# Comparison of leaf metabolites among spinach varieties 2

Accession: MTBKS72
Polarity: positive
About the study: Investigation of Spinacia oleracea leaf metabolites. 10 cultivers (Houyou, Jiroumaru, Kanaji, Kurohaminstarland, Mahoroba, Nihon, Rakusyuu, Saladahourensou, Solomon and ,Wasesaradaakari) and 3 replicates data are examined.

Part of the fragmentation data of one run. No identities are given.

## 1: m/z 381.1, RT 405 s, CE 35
15-100%	201.0	219.1	312.0	313.1
0-15%	187.3

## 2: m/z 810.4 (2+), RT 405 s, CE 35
15-100%	666.1	680.1	722.8	736.4	737.0	788.1	1164.6	1165.6	1221.6
0-15%	727.8	789.0	793.3	794.3	801.7	994.6	1065.5	1066.6	1222.6

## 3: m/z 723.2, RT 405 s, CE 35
15-100%	211.0	277.0	381.3	500.9	626.4	661.6	666.5	680.4	681.2	704.5	706.7	714.7
0-15%	366.0	667.3

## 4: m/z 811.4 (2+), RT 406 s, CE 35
15-100%	679.9	680.5	736.6	737.5	788.3	1164.5
0-15%	666.2	723.1	727.7	789.2	793.3	794.1	802.2	1065.5	1066.5	1165.5	1221.6	1222.5

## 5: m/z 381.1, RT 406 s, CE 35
15-100%	201.0	219.0	312.0	313.1

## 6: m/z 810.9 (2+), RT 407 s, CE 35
15-100%	666.1	679.9	680.5	722.7	736.3	737.0	787.9	788.7	1164.6	1165.5
0-15%	793.1	793.9	801.6	994.5	1065.5	1066.5	1221.6	1222.6

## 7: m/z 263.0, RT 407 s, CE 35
15-100%	203.1	227.1	245.1
0-15%	134.1	148.1	185.1	190.8	198.9	217.2	221.3	227.9	246.0

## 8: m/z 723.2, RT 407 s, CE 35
15-100%	350.1	400.2	496.7	705.6	714.0

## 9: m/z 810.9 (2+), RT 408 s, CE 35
15-100%	680.1	736.6	1164.6
0-15%	308.2	666.1	681.0	722.4	723.1	737.5	787.9	788.6	793.2	802.0	994.5	1065.5	1066.6	1165.5	1221.6

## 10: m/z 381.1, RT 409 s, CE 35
15-100%	311.9	313.0
0-15%	201.0	219.0

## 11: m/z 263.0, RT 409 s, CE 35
15-100%	227.1	228.2	245.1
0-15%	88.1	91.3	116.1	134.2	147.2	148.2	155.4	178.0	185.3	189.0	203.0	206.4	247.6

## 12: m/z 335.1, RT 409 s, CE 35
15-100%	123.0

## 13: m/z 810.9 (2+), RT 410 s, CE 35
15-100%	680.0	736.6	1164.5
0-15%	666.1	681.0	722.4	723.1	727.7	737.5	787.9	788.6	793.1	794.0	1065.5	1066.4	1165.5	1221.6	1222.6

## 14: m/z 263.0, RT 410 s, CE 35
15-100%	228.1	244.5	245.1
0-15%	91.2	114.2	147.9	174.9	185.3	187.2	199.3	201.2	202.0	203.1	213.5	222.0	227.1	231.1	246.1

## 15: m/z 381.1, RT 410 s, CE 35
15-100%	312.0	313.0
0-15%	201.0	219.0

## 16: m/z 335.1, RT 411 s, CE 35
15-100%	123.0

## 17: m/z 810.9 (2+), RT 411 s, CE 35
15-100%	680.1	736.6	788.1	1164.6
0-15%	308.3	666.2	681.0	722.5	727.8	737.4	793.2	801.8	994.6	1065.6	1066.5	1165.6	1221.6	1222.6

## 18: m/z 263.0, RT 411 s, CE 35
15-100%	130.2	134.1	147.0	209.2	245.1
0-15%	129.4	148.0	174.3	177.2	185.3	186.3	199.2	203.1	217.2	227.3	228.1	235.1	248.1

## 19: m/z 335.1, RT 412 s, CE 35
15-100%	123.1

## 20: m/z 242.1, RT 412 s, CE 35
15-100%	206.7	224.1	225.1
0-15%	188.9

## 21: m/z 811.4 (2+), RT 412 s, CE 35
15-100%	680.2	736.7	737.6	788.2	1165.6
0-15%	666.2	681.0	722.8	789.0	793.7	801.8	802.6	1065.6	1066.5	1164.6	1166.7	1221.5	1222.6

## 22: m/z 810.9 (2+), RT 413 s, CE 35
15-100%	680.2	736.5
0-15%	308.2	666.1	722.7	728.0	737.4	787.9	788.5	793.2	801.6	994.5	1065.5	1066.5	1164.6	1165.5	1221.6	1222.7

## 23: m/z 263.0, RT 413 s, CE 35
15-100%	217.2	245.2	257.2
0-15%	84.3	129.2	130.1	143.0	147.1	148.2	157.3	173.2	174.9	185.2	198.6	206.1	226.9	235.0	245.9

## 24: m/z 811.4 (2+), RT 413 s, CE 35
15-100%	680.2	681.0	736.8	737.5	788.3	1165.6
0-15%	665.8	666.6	722.8	727.8	789.1	793.7	801.8	994.3	1066.5	1164.8	1166.6	1222.6

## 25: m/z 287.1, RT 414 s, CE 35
15-100%	186.1	197.2
0-15%	168.1	169.1	223.1	241.3	269.2

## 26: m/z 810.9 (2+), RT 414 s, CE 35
15-100%	680.1	736.6	1164.5
0-15%	666.1	681.0	722.6	727.6	737.4	787.9	788.6	793.5	801.7	994.5	1065.4	1066.4	1165.6	1221.6	1222.5

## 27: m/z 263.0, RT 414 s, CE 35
15-100%	217.1	226.9	228.2	245.1
0-15%	129.2	130.1	144.1	145.3	147.1	148.1	172.0	175.2	185.1	206.3	221.2	246.2	248.4

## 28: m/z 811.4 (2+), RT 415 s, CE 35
15-100%	680.1	736.7	737.5	788.3	1164.5
0-15%	666.2	681.0	722.8	727.8	789.2	793.3	802.2	1065.5	1066.5	1165.6	1166.6	1221.5	1222.5

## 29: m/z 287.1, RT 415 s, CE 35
15-100%	186.1	197.1
0-15%	168.1	169.0	223.2	241.1	269.2

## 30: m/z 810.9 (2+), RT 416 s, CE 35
15-100%	680.1	736.4	737.0	788.1	793.2	1164.5
0-15%	665.8	666.5	681.0	722.4	723.1	727.9	793.9	1065.5	1066.5	1165.5	1221.5	1222.6

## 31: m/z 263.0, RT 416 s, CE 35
15-100%	217.2	227.2	228.2	245.1
0-15%	84.0	102.0	118.2	130.1	134.2	145.1	147.1	148.2	151.1	199.1	203.2	204.1	244.4

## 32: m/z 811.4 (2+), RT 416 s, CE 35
15-100%	680.2	736.7	737.4	788.3
0-15%	666.2	681.0	722.7	728.1	789.1	793.2	794.1	802.1	1065.5	1066.4	1164.5	1165.5	1221.6	1222.6

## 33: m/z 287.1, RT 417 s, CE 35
15-100%	186.1	197.1
0-15%	168.1	169.1	223.2	241.2	269.2

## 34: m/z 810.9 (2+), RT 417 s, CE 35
15-100%	666.1	680.1	722.7	736.3	737.0	788.1	1164.5
0-15%	681.0	727.5	789.0	793.6	801.8	994.6	1065.4	1066.5	1165.5	1221.5	1222.7

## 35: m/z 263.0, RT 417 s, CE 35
15-100%	217.1	227.1	245.1
0-15%	88.0	102.1	118.1	130.1	134.1	144.8	147.6	148.2	163.3	199.0	199.9	209.9	221.9	228.0

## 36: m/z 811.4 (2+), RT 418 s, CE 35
15-100%	680.5	736.8	737.5	788.6	1165.6
0-15%	666.5	679.8	723.0	728.1	793.3	794.2	802.1	1065.4	1066.5	1164.5	1166.6	1222.5	1223.6

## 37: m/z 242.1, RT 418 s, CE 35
15-100%	206.7	224.1	225.0
0-15%	189.0

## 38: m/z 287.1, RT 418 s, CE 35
15-100%	186.1	197.1
0-15%	150.2	168.1	169.1	223.1	241.2	269.2

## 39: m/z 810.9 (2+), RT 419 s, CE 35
15-100%	680.1	722.6	736.4	737.0	788.1	1164.6	1165.6
0-15%	665.8	666.6	681.0	727.8	793.6	802.1	994.4	1065.5	1066.5	1221.6	1222.6

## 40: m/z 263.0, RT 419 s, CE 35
15-100%	129.9	217.2	227.0	228.2	245.1
0-15%	102.1	134.2	145.2	146.1	148.1	172.1	175.2	199.0	206.3	210.1	234.9

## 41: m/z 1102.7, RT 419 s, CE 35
15-100%	485.3	486.4	647.3	648.4	665.3	666.3	1044.5	1084.7
0-15%	339.3	487.3	607.3	746.5	892.6	893.4	971.4	989.6	1043.7	1083.6

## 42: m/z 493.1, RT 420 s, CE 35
15-100%	148.0	196.4	229.1	244.2	287.1	308.3	313.9	325.7	344.1	359.1	375.4	396.3	413.5	418.1	431.2	448.7	457.2	474.6

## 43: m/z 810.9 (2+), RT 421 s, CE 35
15-100%	680.1	736.6	788.1
0-15%	456.3	666.0	680.9	722.3	723.1	727.8	737.5	793.2	793.9	1065.4	1066.5	1164.6	1165.7	1221.6	1222.6

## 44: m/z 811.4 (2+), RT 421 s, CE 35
15-100%	679.9	680.6	736.6	788.1
0-15%	666.2	722.7	727.7	737.5	788.9	793.5	794.1	801.8	994.4	1065.5	1164.6	1165.6	1221.5	1222.6

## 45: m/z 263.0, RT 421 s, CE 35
15-100%	130.1	217.1	227.2	228.2	245.1
0-15%	88.1	102.2	118.1	145.2	147.8	173.2	174.2	175.1	180.1	203.2	206.6	245.8	256.9

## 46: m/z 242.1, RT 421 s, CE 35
15-100%	224.0	225.1
0-15%	189.1	206.0	206.9	233.1

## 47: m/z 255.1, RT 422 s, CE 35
15-100%	123.1

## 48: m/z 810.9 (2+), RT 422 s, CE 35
15-100%	680.1	736.6	788.1	1164.5
0-15%	308.2	666.3	681.0	722.6	727.5	737.5	793.1	801.7	994.4	1065.5	1066.5	1165.6	1221.7	1222.6

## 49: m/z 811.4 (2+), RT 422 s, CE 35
15-100%	666.4	680.2	722.9	736.3	737.1	788.3	1165.5
0-15%	681.1	728.2	738.1	789.1	793.7	802.0	1065.6	1066.5	1164.6	1166.5	1222.6

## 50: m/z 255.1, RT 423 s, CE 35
15-100%	123.1

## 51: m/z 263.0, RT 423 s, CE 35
15-100%	217.1	227.2	228.2	245.0
0-15%	102.1	123.2	129.6	130.3	134.1	144.0	145.4	148.0	173.0	219.2	236.4	246.3	247.1	253.5

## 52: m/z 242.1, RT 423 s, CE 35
15-100%	185.3	223.5	224.1	225.0
0-15%	130.2	141.0	152.2	156.3	157.2	180.2	189.1	198.2	201.0	202.3	206.4	207.0	219.6	232.8

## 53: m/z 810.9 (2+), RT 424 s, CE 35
15-100%	666.1	679.8	680.5	722.7	736.4	737.2	788.1	1065.5	1164.5	1165.6
0-15%	308.3	727.4	728.3	792.8	793.6	801.7	1221.5	1222.6

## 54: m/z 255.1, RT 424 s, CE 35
15-100%	123.0

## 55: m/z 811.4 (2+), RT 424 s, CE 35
15-100%	666.1	680.1	681.0	736.2	737.1	788.7	1164.5	1165.5
0-15%	722.7	727.9	788.0	793.6	801.8	1065.5	1066.4	1166.6	1221.5	1222.5

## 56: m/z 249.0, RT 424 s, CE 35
15-100%	115.0	117.1	173.0	231.0
0-15%	86.0	97.0	101.1	159.0	175.1	191.2	193.3	232.1	240.2

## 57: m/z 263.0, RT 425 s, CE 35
15-100%	217.2	228.2	244.4	245.1	246.1
0-15%	115.2	118.0	123.1	134.1	145.3	175.4	187.0	192.1	199.3	203.1	226.4	227.2	254.8

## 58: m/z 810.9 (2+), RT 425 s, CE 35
15-100%	666.1	679.8	680.4	736.4	737.0	788.1	1164.6
0-15%	722.6	727.7	789.0	793.2	794.1	994.5	1065.5	1066.5	1165.5	1221.6	1222.6

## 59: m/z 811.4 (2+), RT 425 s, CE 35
15-100%	680.1	736.7	737.5
0-15%	666.2	680.9	722.7	728.1	788.1	789.0	793.8	801.8	1065.5	1066.5	1164.6	1165.6	1166.5	1221.6	1222.6

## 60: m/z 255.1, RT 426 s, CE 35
15-100%	123.0
